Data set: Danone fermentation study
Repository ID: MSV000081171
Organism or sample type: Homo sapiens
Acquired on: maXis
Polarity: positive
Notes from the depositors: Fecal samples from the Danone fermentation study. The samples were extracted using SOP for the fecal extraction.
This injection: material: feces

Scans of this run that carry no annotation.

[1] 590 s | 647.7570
#Ion m/z	I(rel)
87.045	5
186.123	4
283.265	5
337.104	39
389.248	5
409.265	5
447.292	4
467.803	5
554.388	5
563.372	5
621.424	6
632.084	5
645.499	7
645.545	6
646.113	5
647.758	100

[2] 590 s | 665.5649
#Ion m/z	I(rel)
101.070	1
117.092	1
179.106	1
208.252	1
226.952	8
349.170	1
362.926	2
364.267	2
385.378	1
430.911	3
621.419	1
641.634	1
648.108	4
648.442	4
660.066	1
662.104	2
662.268	1
662.485	2
662.779	1
662.868	1
663.133	1
663.413	2
663.464	4
663.554	3
665.567	100

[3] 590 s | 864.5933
#Ion m/z	I(rel)
90.978	7
216.909	5
226.948	12
339.326	9
345.211	5
549.472	7
553.329	6
556.862	6
581.428	7
583.432	5
601.391	4
692.628	7
794.514	5
817.558	5
818.565	4
829.626	6
841.263	4
841.912	4
860.220	8
860.497	6
860.576	34
860.708	6
860.846	5
860.910	34
861.115	4
861.258	17
861.548	6
861.586	8
861.688	7
861.930	11
862.242	4
862.641	11
864.593	100

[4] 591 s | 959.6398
#Ion m/z	I(rel)
226.948	1
294.934	1
331.236	1
337.107	1
505.343	1
563.376	2
621.423	1
631.401	1
685.512	2
821.474	2
822.500	1
873.078	1
907.616	1
908.113	1
930.620	1
936.637	9
937.144	8
937.640	4
938.166	1
955.716	4
956.732	2
957.163	6
957.309	1
957.558	1
957.671	7
957.996	1
959.639	100

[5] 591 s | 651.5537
#Ion m/z	I(rel)
337.106	20
338.109	3
647.756	4
648.109	70
648.443	100
648.777	57
649.111	30
649.448	13
649.781	3
651.555	30

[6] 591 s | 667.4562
#Ion m/z	I(rel)
158.966	2
226.953	6
362.925	4
430.912	3
648.111	14
648.447	12
648.794	4
649.114	4
665.410	3
665.569	100
665.944	4
667.452	39

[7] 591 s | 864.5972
#Ion m/z	I(rel)
101.073	4
158.962	5
216.926	7
226.949	12
337.087	5
430.912	6
441.324	6
549.489	6
550.502	10
553.337	5
580.403	9
583.432	4
624.857	4
692.610	7
793.512	5
804.355	5
842.307	4
857.405	4
860.239	7
860.517	5
860.583	28
860.918	31
861.254	12
861.577	11
861.635	14
861.680	8
861.939	10
862.095	4
862.139	7
862.699	4
864.598	100

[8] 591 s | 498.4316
#Ion m/z	I(rel)
90.978	36
129.083	4
133.027	4
149.056	4
158.936	6
158.964	46
161.025	5
177.076	3
190.088	7
193.191	3
226.860	6
226.905	9
226.951	98
227.961	4
232.133	24
234.147	4
243.207	4
243.931	6
294.886	3
294.944	8
300.199	3
345.142	4
362.926	21
428.958	4
430.914	3
441.303	3
495.288	5
495.464	8
495.585	11
495.796	4
496.325	13
496.408	3
496.481	8
496.573	13
496.829	5
498.430	100

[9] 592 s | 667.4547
#Ion m/z	I(rel)
226.953	4
362.928	3
648.109	6
648.443	8
648.779	6
665.483	4
665.572	100
667.455	38

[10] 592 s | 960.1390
#Ion m/z	I(rel)
81.032	1
87.044	2
99.082	2
226.950	2
258.167	1
313.197	1
629.393	1
681.466	2
685.513	2
686.505	1
894.611	1
907.613	1
908.123	2
931.120	2
936.651	5
937.087	1
937.141	6
937.647	5
938.142	2
938.648	1
954.383	1
956.665	2
956.717	2
957.164	4
957.330	1
957.469	1
957.663	7
957.981	1
958.177	3
958.490	2
960.145	100

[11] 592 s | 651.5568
#Ion m/z	I(rel)
337.105	23
338.108	5
647.758	5
648.109	68
648.444	100
648.779	54
649.115	26
649.447	9
649.780	3
651.559	29

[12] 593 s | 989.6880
#Ion m/z	I(rel)
158.967	3
166.953	3
203.185	3
299.111	3
349.205	4
352.918	3
365.138	5
505.347	3
679.457	3
693.299	3
704.458	3
851.558	3
851.644	7
852.632	7
853.650	3
878.653	5
935.895	3
936.625	5
959.639	12
960.053	3
960.168	15
960.663	9
960.883	3
961.159	12
961.662	8
965.641	4
975.676	4
985.653	4
985.716	7
985.796	3
986.152	4
986.726	6
987.187	4
987.711	15
987.826	4
989.684	100

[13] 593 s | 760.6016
#Ion m/z	I(rel)
101.073	39
153.095	7
216.914	8
216.925	9
226.948	8
249.089	7
272.827	8
351.212	14
352.794	11
363.189	9
367.207	11
417.262	11
419.172	9
421.231	8
445.243	11
525.852	9
624.871	8
648.110	13
692.617	100
693.618	76
694.625	22
705.472	12
755.736	11
756.500	36
757.001	51
757.509	55
757.592	34
757.730	9
757.999	13
758.305	10
758.516	20
758.590	14
758.764	8
758.985	12
759.034	14
760.606	20

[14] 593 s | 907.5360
#Ion m/z	I(rel)
87.045	15
158.969	12
159.115	9
226.953	46
299.136	9
337.106	19
362.924	21
388.848	10
399.329	10
430.901	13
525.219	11
553.221	100
554.218	42
555.227	12
583.409	9
597.388	9
597.419	10
599.426	24
629.233	72
630.241	20
634.878	14
770.831	11
865.577	10
873.086	44
880.564	12
880.940	15
881.266	10
881.601	18
903.130	13
903.568	12
903.735	13
904.219	13
904.610	24
905.674	26
905.761	29
907.540	68

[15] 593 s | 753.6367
#Ion m/z	I(rel)
135.130	29
177.012	34
233.227	25
255.158	27
259.168	33
284.233	27
292.230	28
338.881	25
345.218	28
390.316	28
403.260	26
447.905	30
495.353	35
497.370	30
620.385	25
658.139	27
685.487	28
685.530	38
686.516	34
686.622	32
687.598	33
688.639	25
693.350	45
709.390	96
709.841	25
710.358	54
711.388	100
733.493	34
738.525	29
749.973	39
750.598	44
751.442	54
751.520	57
751.573	78
751.611	83
751.663	43

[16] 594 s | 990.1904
#Ion m/z	I(rel)
90.976	4
191.118	3
226.952	8
253.884	2
254.160	2
274.193	2
311.012	2
337.105	6
447.917	2
476.827	2
505.336	2
621.428	2
647.401	2
786.456	2
851.661	3
852.619	2
853.669	2
918.429	3
937.078	2
959.649	8
960.137	11
960.655	9
961.159	5
961.657	4
966.143	2
985.678	3
985.743	3
986.206	2
986.668	3
986.720	3
986.780	3
987.249	2
987.716	7
988.203	2
988.675	28
990.190	100

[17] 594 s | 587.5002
#Ion m/z	I(rel)
129.992	5
140.118	8
144.998	6
226.925	5
226.954	9
243.108	6
243.287	9
246.973	5
247.208	10
270.253	6
283.290	7
285.267	5
286.979	7
294.942	11
371.139	9
381.113	6
438.209	7
469.318	6
553.350	6
554.856	8
566.549	7
566.889	6
580.642	8
584.064	36
584.392	23
584.492	12
584.730	31
585.050	6
585.110	10
585.316	8
585.406	7
585.485	49
587.504	100

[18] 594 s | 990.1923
#Ion m/z	I(rel)
158.965	2
226.950	5
243.211	1
362.919	2
365.133	2
430.180	1
430.919	2
488.870	1
547.347	1
692.622	1
715.594	1
909.026	1
959.648	5
960.136	5
960.193	1
960.667	6
961.177	4
961.579	1
961.675	2
965.669	2
985.745	2
985.776	2
986.206	2
986.693	4
986.736	3
987.219	2
987.262	2
987.729	5
988.149	1
988.221	2
988.458	1
988.676	22
990.191	100

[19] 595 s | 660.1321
#Ion m/z	I(rel)
81.031	6
90.977	5
99.082	7
117.090	9
184.889	4
215.142	9
216.923	5
248.173	6
256.966	7
257.160	5
286.867	5
311.300	6
389.254	6
438.287	9
447.294	7
589.572	4
643.121	5
655.513	6
656.767	6
657.120	8
657.441	52
657.514	6
657.773	100
658.108	59
658.447	23
658.562	9

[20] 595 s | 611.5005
#Ion m/z	I(rel)
158.954	6
172.979	4
200.952	14
226.954	10
229.149	6
242.292	9
249.166	4
258.229	5
283.261	6
290.179	5
306.916	4
309.280	5
327.226	27
328.284	5
329.244	20
336.928	11
337.112	7
366.110	4
408.818	6
408.972	5
452.291	4
454.966	6
497.321	4
543.032	6
588.375	5
596.542	5
607.524	26
607.897	7
608.532	100
608.740	4
608.991	5
609.059	13
609.344	12
609.535	44
609.754	10
611.503	51

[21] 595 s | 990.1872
#Ion m/z	I(rel)
102.073	1
115.076	1
226.951	5
447.293	1
503.283	1
505.350	1
583.879	1
738.488	1
785.435	1
815.057	1
853.589	1
902.077	2
923.729	1
952.666	1
959.635	2
960.129	2
960.640	4
961.157	2
961.677	1
983.205	1
985.769	1
986.165	2
986.686	1
986.738	2
987.142	1
987.205	3
987.714	4
988.200	2
988.362	2
988.574	1
988.670	21
990.188	100

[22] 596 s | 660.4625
#Ion m/z	I(rel)
87.043	5
158.963	11
160.111	6
186.127	6
226.952	6
244.173	8
291.196	7
302.210	6
305.254	5
305.874	9
311.292	14
325.215	6
342.218	6
351.232	5
363.917	9
409.760	5
438.793	11
448.303	5
456.850	9
525.848	5
583.376	5
657.382	10
657.443	100
657.521	15
657.774	91
657.890	6
658.107	51
658.431	10
658.476	9
658.535	11
658.582	6

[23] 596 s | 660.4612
#Ion m/z	I(rel)
81.031	15
117.091	10
175.133	10
247.829	8
302.184	6
305.866	6
311.295	8
313.195	16
380.247	5
389.250	8
438.285	7
447.294	15
467.803	9
487.318	6
498.926	6
554.375	6
554.872	8
573.440	5
574.388	6
582.387	6
619.414	5
642.484	5
644.600	6
657.435	59
657.524	5
657.560	11
657.695	7
657.775	100
658.108	38
658.326	5
658.445	24

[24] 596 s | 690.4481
#Ion m/z	I(rel)
81.036	5
87.047	5
158.961	5
226.956	5
230.989	4
279.166	5
280.164	6
343.229	5
350.727	5
528.016	5
559.399	4
666.989	5
667.112	21
667.397	11
667.457	100
667.790	98
668.041	6
668.116	48
668.289	5
668.392	5
668.460	41
668.620	8
668.789	13
669.505	5
672.809	5
686.446	12
686.793	8
687.109	5
687.455	13
687.505	10
688.464	8
688.552	10
688.609	5
690.441	7

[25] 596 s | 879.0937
#Ion m/z	I(rel)
101.073	8
172.980	7
216.922	6
226.951	10
233.910	6
268.959	8
345.212	8
427.268	5
457.310	7
551.289	7
571.370	7
595.398	16
597.412	6
599.407	8
611.476	6
611.508	9
748.093	7
764.180	6
807.867	7
843.471	6
844.048	11
844.560	11
844.880	6
855.598	8
857.087	7
860.240	6
861.274	8
873.928	5
875.170	6
875.266	5
875.619	8
875.704	10
876.113	8
876.642	21
876.687	25
879.095	100

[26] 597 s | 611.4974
#Ion m/z	I(rel)
135.002	7
158.965	12
184.888	6
200.952	11
212.167	5
226.948	13
253.216	5
281.206	5
283.262	8
285.251	7
327.229	38
329.242	18
330.248	8
336.929	8
362.929	5
437.187	6
472.895	5
472.972	6
473.159	5
513.902	10
528.091	7
549.433	6
574.492	5
588.369	8
607.527	9
608.454	9
608.528	100
609.257	9
609.344	13
609.422	16
609.474	12
609.529	21
609.728	12
611.492	70

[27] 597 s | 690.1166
#Ion m/z	I(rel)
158.963	5
177.158	4
198.129	4
216.919	5
226.946	5
352.906	5
403.242	8
611.599	4
612.431	4
623.453	4
623.688	4
643.428	4
666.769	12
667.117	21
667.369	4
667.454	95
667.789	100
667.905	6
668.125	59
668.245	5
668.459	24
668.796	11
669.127	7
686.461	17
686.599	5
686.809	8
686.996	5
687.123	4
687.445	15
687.543	18
688.137	4
688.561	9
688.615	7

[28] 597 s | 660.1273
#Ion m/z	I(rel)
81.032	16
99.076	8
117.090	23
157.121	12
247.828	16
267.176	17
286.869	7
302.209	10
311.293	10
313.205	9
320.865	8
380.243	16
389.250	8
409.271	11
409.764	10
420.883	8
438.283	13
438.754	7
467.303	11
496.331	12
496.837	8
563.369	9
657.437	80
657.548	14
657.598	15
657.773	100
658.111	62
658.360	7
658.440	29
658.553	13

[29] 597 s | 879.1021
#Ion m/z	I(rel)
101.072	6
125.100	5
163.000	6
175.132	6
226.948	13
301.127	5
324.891	4
337.100	7
341.205	4
345.078	4
443.332	4
457.305	5
458.319	4
499.675	4
547.227	7
593.380	5
595.402	5
667.782	4
730.596	4
733.529	6
741.582	5
845.046	5
852.623	4
856.080	7
856.592	10
860.243	6
861.262	5
864.254	5
864.428	4
874.589	8
875.087	5
875.648	5
875.713	6
876.682	33
879.099	100

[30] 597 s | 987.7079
#Ion m/z	I(rel)
117.091	35
158.966	28
226.953	51
294.938	38
421.223	18
441.023	18
487.311	19
490.863	17
503.314	21
561.354	18
679.466	27
715.639	21
829.202	17
853.577	17
855.582	21
857.599	16
937.660	21
938.623	21
939.877	17
959.648	21
965.631	43
966.156	33
966.649	41
969.664	25
983.712	49
984.752	47
985.724	60
985.779	26
986.160	24
987.707	100

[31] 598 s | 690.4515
#Ion m/z	I(rel)
226.953	8
333.209	5
341.221	4
461.341	4
556.871	4
562.397	4
571.458	4
583.900	6
619.398	4
666.646	4
666.788	14
667.108	18
667.206	4
667.302	5
667.455	80
667.790	100
668.122	63
668.460	42
668.809	9
669.106	4
669.154	5
685.143	4
686.808	6
687.023	4
687.137	5
687.443	11
687.510	11
687.605	6
688.144	5
688.564	7
688.607	6
690.458	8

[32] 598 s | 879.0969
#Ion m/z	I(rel)
101.069	6
158.965	8
216.922	5
217.101	5
226.964	6
317.869	4
355.279	4
430.916	4
487.309	5
567.314	5
796.544	5
815.468	5
835.074	5
843.551	5
855.258	5
855.587	8
856.082	10
856.604	5
857.096	6
860.255	7
860.607	7
863.228	6
866.107	7
875.114	6
875.243	6
875.546	6
875.668	15
876.107	9
876.481	6
876.612	9
876.687	46
876.998	5
877.576	6
879.100	100

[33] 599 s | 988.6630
#Ion m/z	I(rel)
87.046	2
117.088	2
158.969	2
365.138	2
447.294	2
563.369	3
589.522	2
621.418	3
648.495	2
795.547	2
796.547	2
911.630	2
959.337	2
960.149	3
965.649	7
966.162	7
966.664	5
982.400	2
984.759	3
985.713	5
985.763	5
986.174	3
986.433	2
986.695	6
986.751	4
988.661	100

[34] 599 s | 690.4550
#Ion m/z	I(rel)
90.974	6
226.947	4
281.228	4
284.810	4
333.207	4
611.440	4
619.380	3
636.897	4
648.167	3
661.441	4
666.773	21
667.105	17
667.380	4
667.454	100
667.589	4
667.791	73
667.933	5
668.120	75
668.459	34
668.531	4
668.788	25
669.130	7
669.470	3
675.055	4
676.969	4
686.783	6
687.133	8
687.465	11
687.558	4
687.809	5
688.531	7
688.571	5
688.618	5

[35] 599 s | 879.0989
#Ion m/z	I(rel)
107.972	5
217.109	5
226.953	11
239.093	5
279.147	5
337.099	6
387.216	5
441.971	5
443.336	6
457.307	10
551.385	6
598.421	5
599.445	8
611.493	5
653.172	5
827.074	5
843.553	5
844.586	10
845.090	6
855.599	6
856.110	5
856.616	10
860.241	6
860.582	8
875.085	5
875.611	8
875.645	12
875.719	5
876.135	6
876.219	5
876.603	11
876.650	31
876.691	37
879.094	100

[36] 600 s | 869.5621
#Ion m/z	I(rel)
130.836	9
158.964	16
226.951	50
294.943	8
337.115	7
362.927	13
430.915	13
447.223	7
447.292	8
457.295	8
533.261	44
534.258	20
535.244	9
558.991	7
566.892	12
581.402	8
592.270	24
593.279	100
594.285	24
595.278	8
668.149	9
702.878	11
841.275	7
849.585	12
850.069	8
856.190	10
865.569	19
865.690	32
866.105	13
866.616	10
866.683	8
867.226	8
867.555	14
867.596	12
867.694	38
869.559	89

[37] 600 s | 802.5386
#Ion m/z	I(rel)
101.070	14
158.964	13
187.037	9
226.953	24
255.053	7
327.226	8
362.922	7
430.917	13
475.301	8
498.904	11
566.895	7
662.641	11
663.603	8
668.198	7
783.439	6
783.543	10
783.880	15
784.204	14
784.865	11
798.561	7
798.648	6
799.393	8
799.432	6
799.515	16
799.610	39
800.039	9
800.493	6
800.556	17
800.600	16
800.899	10
802.541	100

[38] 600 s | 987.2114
#Ion m/z	I(rel)
81.030	17
87.042	30
101.093	19
226.952	24
233.173	24
365.130	19
447.292	21
505.336	28
621.414	23
631.412	20
679.470	31
737.510	23
738.499	18
853.580	17
936.638	28
937.146	23
961.439	17
965.657	64
966.163	70
966.665	59
967.174	22
967.659	23
982.634	19
983.728	38
987.214	100

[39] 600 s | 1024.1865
#Ion m/z	I(rel)
158.972	6
175.040	4
217.079	4
226.952	23
243.936	6
283.152	4
365.139	10
366.135	6
388.238	5
430.912	9
634.889	6
668.127	6
715.471	5
864.596	4
871.422	6
906.161	4
955.722	5
965.648	7
974.758	5
979.663	7
988.663	46
989.051	6
989.162	51
989.689	95
990.192	100
990.574	6
990.689	35
991.197	27
991.697	16
1019.688	7
1019.819	7
1020.745	7
1021.561	4
1021.827	5
1022.617	5
1024.192	15

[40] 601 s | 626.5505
#Ion m/z	I(rel)
90.976	8
135.119	4
150.126	3
158.967	16
163.147	6
177.166	3
186.960	3
194.198	4
212.196	4
218.055	3
224.001	4
226.953	11
266.963	3
291.275	3
311.304	4
319.194	6
340.365	4
352.892	4
354.883	3
386.321	3
386.379	23
387.384	7
420.887	5
422.885	3
488.776	4
528.476	3
582.559	13
583.576	4
596.326	4
622.551	4
623.089	3
623.552	34
624.554	7
624.630	15
625.042	3
626.556	100
